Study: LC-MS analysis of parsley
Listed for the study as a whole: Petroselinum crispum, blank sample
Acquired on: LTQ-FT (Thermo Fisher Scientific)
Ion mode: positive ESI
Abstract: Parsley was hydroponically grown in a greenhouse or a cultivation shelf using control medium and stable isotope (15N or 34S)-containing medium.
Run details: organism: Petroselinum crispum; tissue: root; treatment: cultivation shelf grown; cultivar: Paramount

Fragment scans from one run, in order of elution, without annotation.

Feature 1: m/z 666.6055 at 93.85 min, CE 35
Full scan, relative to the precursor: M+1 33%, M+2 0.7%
648.4275 → 100; 634.7433 → 55; 495.5275 → 42; 620.0784 → 39; 621.1448 → 36; 519.4980 → 27; 439.7578 → 24; 637.8821 → 23; 602.2542 → 21; 562.8249 → 21

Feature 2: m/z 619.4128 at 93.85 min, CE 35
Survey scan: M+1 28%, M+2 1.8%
425.3740 → 100; 601.4217 → 93; 583.6423 → 27; 506.5779 → 12; 584.6509 → 6; 436.9640 → 6; 409.4517 → 5; 379.3377 → 5; 435.3618 → 3; 456.1527 → 3

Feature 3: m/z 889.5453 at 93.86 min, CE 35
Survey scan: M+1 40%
611.3964 → 100; 612.4168 → 47; 551.2708 → 45; 552.3188 → 18; 610.6962 → 17; 861.6801 → 15; 862.6760 → 13; 583.3548 → 4; 579.4714 → 3

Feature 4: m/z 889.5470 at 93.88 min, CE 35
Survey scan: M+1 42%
611.3113 → 100; 551.3456 → 52; 610.5040 → 23; 861.8259 → 17; 861.0153 → 6; 550.3205 → 5; 583.4427 → 4; 579.3131 → 4; 609.3899 → 3

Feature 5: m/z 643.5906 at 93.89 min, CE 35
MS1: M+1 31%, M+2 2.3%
625.4686 → 100; 634.0060 → 41; 626.4017 → 38; 607.9855 → 23; 556.4931 → 21; 484.5018 → 20; 483.5085 → 19; 268.1572 → 16; 371.1165 → 16; 339.2786 → 15

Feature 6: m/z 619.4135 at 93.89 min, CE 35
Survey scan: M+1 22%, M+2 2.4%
601.5192 → 100; 425.3022 → 94; 583.6016 → 61; 600.8152 → 19; 559.1454 → 15; 379.3432 → 9; 573.1446 → 8; 417.4634 → 7; 495.5922 → 6; 411.4137 → 6

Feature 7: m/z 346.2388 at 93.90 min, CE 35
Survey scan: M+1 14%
286.2418 → 100; 314.3229 → 21; 318.3817 → 18; 194.0712 → 7; 328.1410 → 7; 327.1656 → 5; 154.0268 → 4; 304.2427 → 3; 309.2084 → 2

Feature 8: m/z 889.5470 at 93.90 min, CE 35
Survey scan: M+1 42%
611.2734 → 100; 612.3212 → 41; 551.3146 → 37; 552.3992 → 20; 861.6675 → 13; 862.7000 → 12; 583.4402 → 3

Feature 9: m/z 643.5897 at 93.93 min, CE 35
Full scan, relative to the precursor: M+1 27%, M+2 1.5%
565.1415 → 100; 625.4294 → 95; 515.4004 → 94; 399.3827 → 83; 483.2766 → 73; 615.1519 → 71; 297.0338 → 62; 323.1295 → 50; 626.5527 → 50; 497.1462 → 48

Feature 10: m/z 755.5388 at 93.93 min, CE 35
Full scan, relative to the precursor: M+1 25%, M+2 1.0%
737.4711 → 100; 713.9955 → 66; 681.4168 → 65; 460.2038 → 39; 495.3406 → 31; 478.2260 → 31; 382.3563 → 29; 721.5736 → 29; 619.6063 → 29; 722.6436 → 24

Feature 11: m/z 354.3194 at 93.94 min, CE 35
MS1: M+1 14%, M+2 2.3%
313.2034 → 100; 331.0999 → 46; 336.3819 → 13; 295.1456 → 5

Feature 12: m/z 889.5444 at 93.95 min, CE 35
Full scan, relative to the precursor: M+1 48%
611.2867 → 100; 612.3509 → 37; 551.3217 → 33; 552.4057 → 14; 861.7022 → 13; 862.7791 → 10; 579.3493 → 3; 583.4869 → 3; 550.5318 → 3

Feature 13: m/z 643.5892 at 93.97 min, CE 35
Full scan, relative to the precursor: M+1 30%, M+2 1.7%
625.4911 → 100; 612.5739 → 42; 620.3068 → 42; 395.4345 → 35; 615.1297 → 32; 449.3468 → 29; 600.4770 → 27; 624.4927 → 24; 427.0266 → 24; 261.2001 → 24

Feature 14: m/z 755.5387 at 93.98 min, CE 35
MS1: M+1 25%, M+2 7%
736.9135 → 100; 588.7968 → 30; 572.3858 → 29; 708.2245 → 26; 737.7167 → 22; 714.5550 → 22; 711.6243 → 19; 725.6160 → 19; 637.6115 → 18; 669.5839 → 17

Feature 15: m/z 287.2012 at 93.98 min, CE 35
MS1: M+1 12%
245.1959 → 100; 227.2176 → 98; 269.2051 → 81; 203.1494 → 65; 136.9287 → 42; 259.2446 → 28; 217.0396 → 27; 243.1614 → 24; 201.1616 → 20; 244.1920 → 20

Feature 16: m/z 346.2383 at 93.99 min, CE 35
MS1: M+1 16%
286.2206 → 100; 314.2936 → 20; 318.2518 → 16; 194.0807 → 8; 328.2324 → 8; 327.1751 → 7; 309.2906 → 5; 154.0130 → 4; 310.3023 → 2; 162.0916 → 2

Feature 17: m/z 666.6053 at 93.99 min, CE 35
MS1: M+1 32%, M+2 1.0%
649.6599 → 100; 635.3262 → 23; 593.8735 → 21; 650.4861 → 16; 534.2316 → 16; 423.4536 → 14; 504.7067 → 14; 615.5961 → 14; 489.2516 → 12; 369.3458 → 10

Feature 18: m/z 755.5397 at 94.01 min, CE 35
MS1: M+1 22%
737.5818 → 100; 736.5961 → 44; 583.1042 → 43; 471.3604 → 31; 705.6917 → 28; 662.5972 → 21; 719.2556 → 19; 474.0392 → 18; 523.7494 → 18; 724.5657 → 18

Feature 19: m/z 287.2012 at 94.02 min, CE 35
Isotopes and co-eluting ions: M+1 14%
245.1687 → 100; 227.1889 → 98; 203.0692 → 68; 269.2778 → 62; 136.9492 → 44; 259.2085 → 25; 217.1908 → 24; 243.1628 → 22; 201.1593 → 18; 171.1082 → 18

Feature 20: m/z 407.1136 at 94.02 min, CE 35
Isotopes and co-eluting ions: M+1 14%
379.2099 → 100; 162.9650 → 88; 229.0634 → 59; 217.0308 → 41; 389.2686 → 29; 191.1076 → 16; 131.0639 → 15; 173.1127 → 15; 347.2910 → 13; 245.0974 → 10

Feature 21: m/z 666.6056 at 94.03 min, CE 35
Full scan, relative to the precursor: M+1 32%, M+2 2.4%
649.6218 → 100; 639.8682 → 87; 609.5681 → 51; 534.8231 → 43; 538.4628 → 40; 581.1464 → 36; 535.4693 → 33; 485.1995 → 29; 476.4279 → 28; 607.6063 → 25

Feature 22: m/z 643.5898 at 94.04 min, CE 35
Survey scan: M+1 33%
626.5327 → 100; 602.8151 → 16; 595.0695 → 15; 490.1689 → 10; 630.8918 → 10; 586.4780 → 10; 501.2626 → 10; 581.0557 → 8; 449.4732 → 8; 595.7328 → 7

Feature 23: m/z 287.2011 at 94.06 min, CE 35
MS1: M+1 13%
227.1587 → 100; 245.2128 → 98; 269.2569 → 69; 203.1160 → 62; 137.0264 → 34; 259.2153 → 28; 217.1979 → 21; 243.1734 → 21; 185.1481 → 20; 244.2100 → 19

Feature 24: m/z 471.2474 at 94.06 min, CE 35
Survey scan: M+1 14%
430.1051 → 100; 218.0162 → 66; 453.2684 → 29; 448.0308 → 12; 313.3306 → 9; 176.9138 → 8; 452.3117 → 8; 456.2129 → 7; 447.2270 → 6; 461.7499 → 5

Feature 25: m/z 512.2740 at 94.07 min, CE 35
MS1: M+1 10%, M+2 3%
494.4658 → 100; 456.1316 → 39; 451.5107 → 29; 452.5192 → 26; 327.3257 → 25; 250.9220 → 23; 495.5530 → 23; 281.1340 → 22; 354.3949 → 21; 299.3256 → 19

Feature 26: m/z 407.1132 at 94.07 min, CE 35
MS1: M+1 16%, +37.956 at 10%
379.0853 → 100; 162.9808 → 84; 229.0756 → 70; 217.0856 → 68; 389.2556 → 40; 173.0372 → 25; 245.1111 → 17; 191.1165 → 17; 375.1955 → 16; 361.3003 → 12

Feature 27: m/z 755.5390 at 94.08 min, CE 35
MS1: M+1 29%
738.5540 → 100; 737.6645 → 66; 710.3948 → 38; 650.3636 → 28; 499.4623 → 26; 393.1335 → 24; 724.9376 → 23; 490.4976 → 19; 500.3961 → 18; 595.6896 → 16

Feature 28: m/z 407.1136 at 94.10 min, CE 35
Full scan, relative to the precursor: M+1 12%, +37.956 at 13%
379.2815 → 100; 163.0334 → 81; 229.1375 → 70; 217.1262 → 55; 389.2727 → 33; 191.1018 → 25; 172.9687 → 20; 245.0288 → 18; 131.0176 → 16; 375.2169 → 14

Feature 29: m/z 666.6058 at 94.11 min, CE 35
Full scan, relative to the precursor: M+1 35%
649.2772 → 100; 540.1646 → 18; 475.3813 → 17; 649.9269 → 12; 464.6935 → 12; 596.2692 → 11; 572.6608 → 11; 326.1016 → 11; 287.0090 → 10; 631.3969 → 10

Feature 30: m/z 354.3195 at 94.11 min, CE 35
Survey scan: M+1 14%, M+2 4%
313.2650 → 100; 331.1750 → 46; 336.3872 → 12; 295.3353 → 7; 326.3432 → 6; 129.0002 → 2

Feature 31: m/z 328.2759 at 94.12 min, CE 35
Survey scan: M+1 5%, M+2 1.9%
310.2543 → 100; 309.2541 → 64; 268.2032 → 55; 286.2257 → 8; 249.2014 → 8; 128.8261 → 7; 250.1584 → 7; 227.2415 → 5; 142.9683 → 5; 214.1259 → 4

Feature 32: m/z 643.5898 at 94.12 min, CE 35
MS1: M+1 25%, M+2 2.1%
626.4582 → 100; 627.4265 → 47; 623.0627 → 17; 222.2591 → 9; 490.2151 → 7; 619.3742 → 7; 267.2695 → 6; 247.1331 → 6; 473.3623 → 6; 595.1348 → 6

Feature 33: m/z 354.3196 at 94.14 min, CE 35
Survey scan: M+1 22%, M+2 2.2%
313.2004 → 100; 331.1460 → 50; 336.3437 → 14; 295.2578 → 6; 326.1747 → 3; 337.1978 → 2

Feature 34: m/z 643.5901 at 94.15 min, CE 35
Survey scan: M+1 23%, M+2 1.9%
626.4855 → 100; 503.5657 → 71; 635.2763 → 36; 627.4810 → 29; 609.0775 → 17; 335.6554 → 15; 584.5690 → 15; 475.5801 → 14; 612.6342 → 12; 484.0261 → 12

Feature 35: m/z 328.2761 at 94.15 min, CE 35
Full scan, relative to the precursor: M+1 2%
310.2203 → 100; 309.2578 → 54; 268.2708 → 49; 286.3422 → 7; 250.2971 → 6; 249.2781 → 6; 228.1430 → 6; 282.2825 → 6; 213.1322 → 5; 129.0171 → 5

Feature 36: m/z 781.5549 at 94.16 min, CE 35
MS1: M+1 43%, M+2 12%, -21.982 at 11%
763.6098 → 100; 445.0630 → 28; 557.5647 → 23; 762.6663 → 22; 640.6164 → 21; 581.2906 → 19; 588.2302 → 18; 394.0947 → 15; 695.1699 → 15; 277.0078 → 15

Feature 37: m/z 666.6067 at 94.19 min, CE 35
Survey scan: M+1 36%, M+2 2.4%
648.8846 → 100; 649.7469 → 49; 575.3260 → 44; 341.2657 → 29; 631.3746 → 29; 522.5620 → 26; 374.9911 → 25; 407.4131 → 24; 520.0858 → 24; 525.5425 → 23

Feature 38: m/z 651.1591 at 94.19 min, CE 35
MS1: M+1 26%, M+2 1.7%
271.1330 → 100; 519.1548 → 68; 633.4658 → 6; 433.1070 → 5; 565.0814 → 4; 475.3049 → 4; 632.5978 → 3; 403.2105 → 2

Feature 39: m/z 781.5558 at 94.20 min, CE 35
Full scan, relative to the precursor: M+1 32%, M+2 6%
763.7022 → 100; 746.1011 → 79; 473.3332 → 42; 743.8516 → 37; 771.6673 → 35; 572.2268 → 28; 761.1271 → 27; 505.0787 → 26; 753.2363 → 24; 735.4043 → 24

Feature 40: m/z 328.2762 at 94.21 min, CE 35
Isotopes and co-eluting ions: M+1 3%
310.2402 → 100; 309.3046 → 43; 268.2600 → 36; 250.3109 → 8; 129.0141 → 7; 213.1260 → 5; 214.1131 → 5; 282.2598 → 5; 286.2861 → 5; 228.1624 → 4

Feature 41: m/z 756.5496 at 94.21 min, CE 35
738.1591 → 100; 724.4556 → 45; 712.3636 → 41; 498.4034 → 39; 738.8075 → 29; 576.1952 → 28; 609.7289 → 26; 337.1441 → 24; 642.3947 → 24; 578.7642 → 22

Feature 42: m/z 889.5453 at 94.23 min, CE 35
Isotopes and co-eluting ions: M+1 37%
611.3839 → 100; 551.4398 → 47; 610.5126 → 24; 861.6378 → 17; 550.6104 → 10; 583.4321 → 3; 579.4011 → 3; 860.6987 → 3; 609.4641 → 3

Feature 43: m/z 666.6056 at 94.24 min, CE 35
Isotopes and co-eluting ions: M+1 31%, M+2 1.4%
648.3636 → 100; 649.6057 → 39; 623.7001 → 24; 599.9914 → 22; 279.2814 → 22; 629.6202 → 20; 450.4384 → 17; 259.1984 → 17; 554.3518 → 17; 283.2162 → 17

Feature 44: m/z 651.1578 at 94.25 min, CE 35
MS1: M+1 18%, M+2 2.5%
271.0721 → 100; 519.2374 → 65; 632.3889 → 6; 475.1173 → 5; 565.1603 → 5; 633.3511 → 4; 433.1169 → 3; 501.2762 → 2

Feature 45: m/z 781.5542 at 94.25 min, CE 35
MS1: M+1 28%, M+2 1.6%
763.0521 → 100; 763.9334 → 46; 503.7303 → 31; 555.4655 → 30; 772.5869 → 24; 627.5839 → 23; 678.6105 → 23; 736.2680 → 23; 756.7051 → 19; 414.9896 → 18

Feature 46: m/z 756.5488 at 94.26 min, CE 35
497.4182 → 100; 572.5154 → 98; 690.3554 → 94; 742.1769 → 78; 626.4971 → 78; 571.6473 → 70; 711.9493 → 66; 620.6990 → 60; 639.4389 → 60; 498.7222 → 51

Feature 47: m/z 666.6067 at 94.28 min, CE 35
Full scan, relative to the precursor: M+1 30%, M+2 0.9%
648.5067 → 100; 525.6017 → 34; 635.1666 → 20; 649.4601 → 16; 617.2203 → 15; 606.3848 → 14; 620.5101 → 12; 257.2907 → 12; 537.0971 → 9; 502.9729 → 8

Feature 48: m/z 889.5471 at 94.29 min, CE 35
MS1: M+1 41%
611.3445 → 100; 551.3621 → 43; 610.2144 → 21; 861.7280 → 17; 550.3282 → 5; 583.3220 → 4; 861.0602 → 3; 579.3867 → 3

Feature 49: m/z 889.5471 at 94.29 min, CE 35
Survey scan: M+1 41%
611.3672 → 100; 551.3147 → 41; 612.3293 → 38; 552.4133 → 16; 861.6805 → 13; 862.6430 → 8; 610.4110 → 8; 579.4264 → 3; 583.3581 → 3

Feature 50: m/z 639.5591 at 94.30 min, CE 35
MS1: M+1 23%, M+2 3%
621.5009 → 100; 389.3280 → 41; 406.8932 → 34; 371.3833 → 25; 611.4170 → 18; 387.2358 → 17; 563.1443 → 7; 317.0379 → 5; 608.4882 → 5; 596.0510 → 4

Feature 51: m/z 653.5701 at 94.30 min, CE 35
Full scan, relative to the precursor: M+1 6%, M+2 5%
635.7136 → 100; 635.0919 → 20; 383.4355 → 14; 272.1826 → 12; 593.6946 → 9; 389.3104 → 8; 521.2839 → 8; 403.3481 → 7; 273.0346 → 7; 265.3017 → 6

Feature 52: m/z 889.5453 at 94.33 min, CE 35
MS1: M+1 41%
611.4254 → 100; 551.3919 → 45; 861.6532 → 25; 610.4705 → 21; 550.5483 → 8; 579.3895 → 3; 583.3577 → 3; 609.2569 → 3

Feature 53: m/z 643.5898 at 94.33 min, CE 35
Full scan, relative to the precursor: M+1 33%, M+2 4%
625.4662 → 100; 438.9136 → 23; 419.4980 → 20; 567.4195 → 20; 570.0744 → 19; 280.2364 → 16; 549.7991 → 16; 597.3264 → 15; 305.8363 → 15; 543.1902 → 15

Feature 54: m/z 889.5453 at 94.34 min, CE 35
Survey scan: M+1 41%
611.3516 → 100; 551.3068 → 46; 612.3218 → 40; 552.4059 → 21; 861.6647 → 15; 862.6779 → 9; 610.4175 → 7; 579.4300 → 3; 583.4113 → 3

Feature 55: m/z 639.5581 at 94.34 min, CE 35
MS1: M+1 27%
621.4816 → 100; 389.3278 → 75; 406.8668 → 27; 603.3782 → 13; 371.4020 → 12; 611.6722 → 10; 433.0717 → 9; 319.3132 → 8; 551.3240 → 8; 387.2316 → 7

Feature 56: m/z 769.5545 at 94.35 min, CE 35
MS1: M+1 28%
751.3759 → 100; 507.5625 → 55; 521.4518 → 41; 733.6298 → 27; 414.1884 → 24; 640.6757 → 23; 583.2513 → 23; 517.6000 → 23; 736.6100 → 23; 694.3708 → 21

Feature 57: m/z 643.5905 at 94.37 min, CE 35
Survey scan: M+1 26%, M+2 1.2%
625.6780 → 100; 626.5928 → 28; 475.0074 → 17; 599.7189 → 16; 461.3425 → 16; 493.6854 → 16; 611.2621 → 16; 532.1915 → 15; 541.6191 → 15; 597.7989 → 14

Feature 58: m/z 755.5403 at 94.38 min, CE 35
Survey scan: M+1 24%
737.4048 → 100; 720.3393 → 55; 719.6040 → 48; 471.3765 → 37; 625.5321 → 37; 581.5503 → 35; 553.2023 → 32; 736.4188 → 28; 727.2905 → 27; 497.6022 → 26

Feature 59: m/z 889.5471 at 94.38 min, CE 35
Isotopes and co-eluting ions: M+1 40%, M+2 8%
611.3307 → 100; 612.4126 → 43; 551.3348 → 42; 861.7042 → 17; 552.4071 → 16; 862.7282 → 12; 579.4321 → 3; 583.4439 → 3

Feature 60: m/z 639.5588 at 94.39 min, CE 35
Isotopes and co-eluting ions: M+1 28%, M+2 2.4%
621.3845 → 100; 389.2662 → 53; 406.8125 → 25; 611.5958 → 21; 387.3212 → 17; 371.2992 → 14; 593.1941 → 12; 422.0239 → 7; 369.3428 → 7; 622.0234 → 5

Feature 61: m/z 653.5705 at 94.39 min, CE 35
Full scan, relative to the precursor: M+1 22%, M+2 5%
635.5949 → 100; 383.3514 → 15; 272.2326 → 12; 593.4628 → 11; 272.9891 → 9; 521.1724 → 8; 401.3558 → 7; 389.1053 → 6; 355.3189 → 6; 406.6755 → 6

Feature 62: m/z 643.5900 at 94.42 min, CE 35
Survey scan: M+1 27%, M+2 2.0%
625.4883 → 100; 627.5046 → 22; 599.3195 → 18; 564.4744 → 17; 626.6982 → 15; 491.2979 → 14; 601.2523 → 12; 565.1066 → 11; 467.2291 → 11; 566.7976 → 10

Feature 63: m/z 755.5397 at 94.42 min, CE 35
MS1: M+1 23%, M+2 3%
737.6920 → 100; 681.8082 → 95; 709.2000 → 84; 718.9474 → 70; 625.0854 → 60; 701.7272 → 59; 497.3146 → 54; 502.5728 → 54; 679.3214 → 48; 738.7362 → 47

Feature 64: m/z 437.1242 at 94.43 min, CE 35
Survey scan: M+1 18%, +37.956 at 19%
192.9835 → 100; 165.1032 → 50; 133.0393 → 7; 419.4648 → 6; 136.9462 → 6; 161.0645 → 5; 149.9950 → 4; 134.9772 → 4; 229.1434 → 3; 409.3102 → 2

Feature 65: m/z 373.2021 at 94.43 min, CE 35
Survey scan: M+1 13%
221.1003 → 100; 355.4311 → 12; 207.1484 → 9; 120.9289 → 6; 357.1037 → 3; 299.3608 → 2

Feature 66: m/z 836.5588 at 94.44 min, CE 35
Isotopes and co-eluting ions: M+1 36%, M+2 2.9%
313.3584 → 100; 539.4689 → 86; 575.6824 → 73; 337.3083 → 51; 818.5294 → 31; 563.3105 → 31; 801.5485 → 22; 800.2695 → 14; 538.8259 → 9; 288.9315 → 9

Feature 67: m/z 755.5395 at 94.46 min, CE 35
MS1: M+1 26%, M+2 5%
737.4579 → 100; 708.8807 → 81; 551.6136 → 74; 727.5910 → 72; 667.4952 → 58; 695.3909 → 52; 521.4364 → 47; 681.1673 → 39; 723.5198 → 37; 626.7513 → 34

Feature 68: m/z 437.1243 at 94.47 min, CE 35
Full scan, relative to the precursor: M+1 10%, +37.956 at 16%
193.0698 → 100; 165.0483 → 60; 136.9785 → 8; 419.3352 → 7; 132.9926 → 7; 161.0671 → 5; 418.4749 → 4; 229.1866 → 4; 134.9980 → 4; 150.1008 → 3

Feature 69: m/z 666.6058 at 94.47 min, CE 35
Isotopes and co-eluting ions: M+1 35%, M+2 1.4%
649.5591 → 100; 526.5949 → 29; 287.1454 → 26; 439.1500 → 18; 621.2270 → 17; 650.7700 → 16; 600.3074 → 13; 569.5852 → 12; 535.0535 → 12; 291.0975 → 11

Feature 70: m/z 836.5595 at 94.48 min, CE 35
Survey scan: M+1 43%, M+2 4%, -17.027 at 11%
539.4231 → 100; 575.6313 → 86; 818.4930 → 45; 337.3736 → 41; 563.5891 → 20; 801.3106 → 16; 610.4926 → 15; 487.2646 → 14; 671.3267 → 14; 519.8605 → 11

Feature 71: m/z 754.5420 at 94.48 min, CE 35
736.0089 → 100; 690.6525 → 67; 736.6746 → 66; 720.6083 → 59; 708.7172 → 57; 707.4354 → 55; 535.7073 → 54; 722.5497 → 52; 351.1167 → 41; 597.8716 → 38

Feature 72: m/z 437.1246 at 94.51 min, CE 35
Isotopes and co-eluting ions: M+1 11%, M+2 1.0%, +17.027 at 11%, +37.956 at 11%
193.0897 → 100; 164.9708 → 49; 419.3908 → 8; 161.0309 → 6; 229.1591 → 5; 135.0440 → 4; 133.0024 → 4; 150.0143 → 3; 137.0336 → 3; 418.2580 → 3

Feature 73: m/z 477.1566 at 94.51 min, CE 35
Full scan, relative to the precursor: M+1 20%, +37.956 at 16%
449.2359 → 100; 287.2073 → 48; 163.0493 → 45; 299.1630 → 27; 315.1902 → 27; 393.2411 → 27; 459.3095 → 27; 191.0555 → 25; 215.0515 → 16; 173.0065 → 11

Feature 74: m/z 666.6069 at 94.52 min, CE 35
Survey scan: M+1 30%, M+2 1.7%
649.6193 → 100; 607.5241 → 21; 526.3860 → 18; 485.3261 → 18; 648.8189 → 11; 399.2424 → 10; 465.4603 → 10; 425.3343 → 9; 427.4700 → 8; 429.0752 → 7

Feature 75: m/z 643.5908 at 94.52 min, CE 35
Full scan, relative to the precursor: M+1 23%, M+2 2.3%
626.5134 → 100; 503.4382 → 20; 627.4034 → 12; 583.4854 → 7; 565.2983 → 6; 599.4030 → 6; 594.9240 → 6; 367.4517 → 5; 598.3668 → 5; 603.1482 → 5

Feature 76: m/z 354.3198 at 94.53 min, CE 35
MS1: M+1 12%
313.2274 → 100; 331.0829 → 56; 336.2347 → 16; 295.1498 → 4; 326.3960 → 3

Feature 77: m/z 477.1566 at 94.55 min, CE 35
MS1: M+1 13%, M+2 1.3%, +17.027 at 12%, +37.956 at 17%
449.2438 → 100; 287.2238 → 54; 162.8656 → 40; 299.1782 → 29; 393.2943 → 23; 315.1937 → 19; 392.2278 → 15; 459.2417 → 15; 173.0156 → 14; 245.1214 → 14

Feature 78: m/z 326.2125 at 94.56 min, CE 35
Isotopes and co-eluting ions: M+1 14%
198.0492 → 100; 284.2359 → 58; 308.2549 → 56; 283.2410 → 42; 226.1416 → 19; 298.3385 → 18; 240.1390 → 17; 266.2661 → 17; 268.1473 → 16; 227.1722 → 15

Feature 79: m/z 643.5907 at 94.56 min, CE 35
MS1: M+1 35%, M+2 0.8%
626.3668 → 100; 503.5732 → 40; 627.3215 → 13; 635.2928 → 10; 595.1768 → 8; 547.3068 → 6; 401.2898 → 5; 293.2303 → 5; 600.4196 → 4; 276.1873 → 4

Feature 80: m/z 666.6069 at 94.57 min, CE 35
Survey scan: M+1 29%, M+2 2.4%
649.4241 → 100; 607.6660 → 19; 526.5359 → 15; 639.5289 → 14; 439.1442 → 13; 583.2072 → 12; 621.8487 → 10; 525.7600 → 7; 569.3400 → 7; 658.7756 → 7

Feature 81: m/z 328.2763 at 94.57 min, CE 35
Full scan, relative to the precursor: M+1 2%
310.2355 → 100; 199.1080 → 10; 249.2257 → 9; 227.1711 → 8; 200.1166 → 8; 228.1693 → 7; 143.0596 → 7; 197.9580 → 7; 285.3244 → 7; 282.3094 → 7

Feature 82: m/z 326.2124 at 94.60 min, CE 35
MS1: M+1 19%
198.0874 → 100; 284.2306 → 59; 308.2198 → 58; 283.2309 → 45; 298.2330 → 20; 227.1070 → 19; 226.0829 → 18; 240.1695 → 18; 266.2357 → 17; 268.2236 → 11

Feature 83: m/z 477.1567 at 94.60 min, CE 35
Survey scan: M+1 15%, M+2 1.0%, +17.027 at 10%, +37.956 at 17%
449.2082 → 100; 163.0099 → 42; 287.0928 → 32; 459.2794 → 23; 393.2101 → 16; 299.1788 → 16; 315.1010 → 15; 392.1931 → 11; 191.0597 → 10; 215.0494 → 9

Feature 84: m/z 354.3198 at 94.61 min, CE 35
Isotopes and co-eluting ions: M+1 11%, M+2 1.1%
313.2753 → 100; 331.0514 → 50; 336.2971 → 12; 295.1971 → 7; 229.1346 → 3; 129.0003 → 2

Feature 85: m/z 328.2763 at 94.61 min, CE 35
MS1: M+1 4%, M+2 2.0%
310.2725 → 100; 199.1636 → 15; 284.3367 → 11; 200.0950 → 11; 198.1872 → 10; 285.2638 → 9; 228.0464 → 7; 227.1198 → 6; 292.3463 → 6; 282.2782 → 6

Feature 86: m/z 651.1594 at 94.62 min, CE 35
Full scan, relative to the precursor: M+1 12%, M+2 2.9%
271.0602 → 100; 519.1597 → 69; 565.2140 → 4; 633.6658 → 3; 632.7481 → 3; 475.1943 → 3; 433.1906 → 2

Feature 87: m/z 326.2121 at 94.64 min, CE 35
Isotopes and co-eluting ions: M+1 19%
198.0919 → 100; 284.2624 → 57; 308.2248 → 52; 283.2432 → 42; 240.2108 → 20; 227.0793 → 20; 298.2771 → 19; 226.0842 → 18; 266.2324 → 16; 184.0495 → 9

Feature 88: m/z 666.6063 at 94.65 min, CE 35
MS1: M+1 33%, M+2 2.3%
525.3095 → 100; 648.6550 → 79; 648.0056 → 61; 588.3840 → 26; 622.4650 → 25; 517.2103 → 24; 606.2495 → 21; 519.1331 → 20; 631.7624 → 20; 415.2484 → 16

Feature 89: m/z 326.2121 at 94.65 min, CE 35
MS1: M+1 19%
198.0996 → 100; 284.2541 → 58; 308.3076 → 48; 309.2602 → 39; 283.2247 → 37; 227.1165 → 23; 199.1145 → 20; 240.1641 → 18; 298.2938 → 16; 226.1348 → 16

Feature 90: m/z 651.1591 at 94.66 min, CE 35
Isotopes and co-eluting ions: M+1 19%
271.1718 → 100; 519.2355 → 74; 632.7492 → 6; 565.1215 → 6; 433.2026 → 5; 475.1678 → 4

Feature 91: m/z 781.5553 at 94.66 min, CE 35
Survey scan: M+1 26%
763.5182 → 100; 696.4700 → 59; 762.5229 → 52; 646.0125 → 36; 411.2819 → 35; 580.6714 → 33; 738.6912 → 29; 715.0331 → 28; 607.4379 → 27; 335.2165 → 27

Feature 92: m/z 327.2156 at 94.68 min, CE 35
198.0826 → 100; 284.2651 → 62; 308.2824 → 45; 283.2611 → 39; 309.3167 → 30; 227.0855 → 23; 199.1246 → 20; 240.2309 → 18; 226.1555 → 17; 298.2993 → 16

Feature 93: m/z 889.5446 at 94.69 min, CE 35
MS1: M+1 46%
611.3779 → 100; 551.4924 → 47; 610.5828 → 29; 861.8376 → 17; 550.5305 → 11; 861.0437 → 5; 583.4660 → 4; 609.4477 → 3; 579.3994 → 2

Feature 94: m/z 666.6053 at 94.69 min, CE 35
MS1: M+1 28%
525.4336 → 100; 648.4214 → 70; 649.4267 → 27; 635.4535 → 26; 613.3397 → 25; 538.8629 → 21; 463.0902 → 17; 638.8682 → 17; 607.2877 → 15; 598.2440 → 15

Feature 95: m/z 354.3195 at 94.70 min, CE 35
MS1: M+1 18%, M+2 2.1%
313.2690 → 100; 331.1284 → 48; 336.3848 → 16; 242.2802 → 7; 295.1192 → 6; 229.0490 → 5; 261.1263 → 4; 247.0185 → 3; 265.2361 → 3; 326.3669 → 3

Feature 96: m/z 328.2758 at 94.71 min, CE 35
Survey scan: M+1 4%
310.3509 → 100; 309.3597 → 65; 199.1101 → 56; 285.2291 → 42; 284.2601 → 30; 200.1543 → 26; 286.2622 → 24; 198.0570 → 23; 228.2090 → 16; 227.1350 → 16

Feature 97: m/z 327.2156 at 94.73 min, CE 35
198.1041 → 100; 284.2144 → 59; 308.2792 → 46; 283.2387 → 36; 227.1129 → 21; 199.1296 → 19; 309.2761 → 18; 240.1951 → 18; 298.2403 → 18; 226.0920 → 16

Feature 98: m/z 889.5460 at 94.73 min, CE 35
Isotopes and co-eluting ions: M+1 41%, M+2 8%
611.3466 → 100; 551.3988 → 47; 610.5024 → 22; 861.7805 → 18; 550.5276 → 7; 583.4028 → 5; 609.6310 → 3; 579.4485 → 3; 860.6619 → 2

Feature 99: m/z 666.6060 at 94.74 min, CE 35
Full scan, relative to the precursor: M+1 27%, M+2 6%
525.4604 → 100; 648.4652 → 41; 405.3781 → 23; 398.9852 → 16; 497.2988 → 16; 476.0142 → 15; 594.3648 → 13; 537.4625 → 13; 467.4067 → 12; 609.9397 → 11

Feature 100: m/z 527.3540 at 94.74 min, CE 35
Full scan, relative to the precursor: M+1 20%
467.4231 → 100; 485.4083 → 53; 509.3965 → 18; 383.4503 → 9; 499.4546 → 6; 341.2551 → 5; 385.3036 → 5; 257.2086 → 4; 439.5046 → 4; 301.2394 → 3
